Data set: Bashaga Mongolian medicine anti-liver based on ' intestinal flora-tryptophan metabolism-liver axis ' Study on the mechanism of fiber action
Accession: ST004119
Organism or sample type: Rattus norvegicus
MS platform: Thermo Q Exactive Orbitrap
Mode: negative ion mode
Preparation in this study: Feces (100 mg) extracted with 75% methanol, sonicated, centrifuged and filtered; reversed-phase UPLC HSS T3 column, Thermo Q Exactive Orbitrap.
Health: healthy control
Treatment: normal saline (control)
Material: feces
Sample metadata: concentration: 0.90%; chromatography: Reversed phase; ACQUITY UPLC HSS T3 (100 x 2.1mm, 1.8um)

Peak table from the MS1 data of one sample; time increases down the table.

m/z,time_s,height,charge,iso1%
325.166,302,4.4e4,-,-
454.098,302,3.1e4,-,-
715.338,302,2.6e4,-,-
383.153,302,2.5e4,-,-
379.213,302,2.3e4,-,-
281.794,302,2.1e4,-,-
195.102,302,1.9e4,-,-
275.906,302,1.9e4,-,-
359.190,304,4.2e5,1,20
457.296,304,6.7e4,-,-
287.747,304,6.6e4,-,-
423.206,304,3.2e4,-,-
269.140,304,2.8e4,-,-
385.260,304,2.7e4,-,-
232.858,304,2.3e4,-,-
226.909,304,2.2e4,-,-
243.755,304,2.2e4,-,-
234.855,304,2.0e4,-,-
296.851,304,1.9e4,-,-
215.868,304,1.9e4,-,-
184.902,304,1.9e4,-,-
451.270,307,3.9e5,1,28
377.200,307,3.8e5,1,20
349.202,307,9.7e4,-,-
555.354,307,5.7e4,-,-
259.191,307,4.2e4,-,-
553.374,307,3.7e4,-,-
498.322,307,3.3e4,-,-
402.312,307,3.2e4,-,-
483.297,307,2.9e4,-,-
425.255,307,2.9e4,-,-
117.018,307,2.8e4,-,-
188.912,307,2.4e4,-,-
151.039,307,1.0e4,-,-
553.284,309,1.3e5,-,-
465.322,309,1.1e5,-,-
377.233,309,6.9e4,-,-
383.208,309,3.1e4,-,-
464.310,309,3.0e4,-,-
311.169,309,2.7e4,-,-
720.416,309,2.5e4,-,-
123.893,309,1.9e4,-,-
249.113,311,1.3e5,-,-
485.291,311,6.7e4,1,33
333.207,311,3.0e4,-,-
163.913,311,2.1e4,-,-
495.333,313,1.4e5,1,39
811.485,313,9.3e4,-,-
311.186,313,5.7e4,-,-
535.364,313,5.4e4,-,-
335.223,313,5.3e4,-,-
523.273,313,2.8e4,-,-
475.343,313,2.7e4,-,-
492.341,313,1.8e4,-,-
174.955,315,3.6e5,-,-
193.815,315,3.3e5,-,-
596.323,315,2.6e5,1,52
539.305,315,2.4e5,1,27
325.202,315,1.9e5,-,-
191.946,315,1.8e5,-,-
208.936,315,1.1e5,-,-
498.282,315,9.5e4,-,-
146.960,315,8.8e4,-,-
719.413,315,6.8e4,-,-
527.265,315,5.0e4,-,-
507.296,315,4.7e4,-,-
211.882,315,4.3e4,-,-
170.832,315,4.0e4,-,-
488.309,315,3.8e4,-,-
328.052,315,3.6e4,-,-
399.275,315,3.0e4,-,-
166.832,315,2.8e4,-,-
439.270,315,2.8e4,-,-
135.970,317,3.7e5,-,-
473.327,317,3.6e5,1,24
883.503,317,3.1e5,1,61
164.835,317,2.8e5,-,-
580.198,317,2.5e5,1,47
106.040,317,2.5e5,-,-
265.144,317,2.2e5,-,-
224.803,317,2.2e5,-,-
554.204,317,2.0e5,-,-
578.219,317,1.8e5,1,40
461.292,317,1.8e5,1,24
134.864,317,1.8e5,-,-
393.196,317,1.5e5,-,-
177.844,317,1.4e5,-,-
226.801,317,1.3e5,-,-
427.261,317,1.3e5,-,-
423.185,317,1.3e5,-,-
109.039,317,1.2e5,-,-
129.975,317,1.2e5,-,-
521.243,317,1.2e5,-,-
179.841,317,1.2e5,-,-
311.150,317,1.1e5,-,-
556.120,317,1.1e5,-,-
582.214,317,1.0e5,-,-
519.333,317,1.0e5,-,-
383.242,317,9.7e4,-,-
316.739,317,9.3e4,-,-
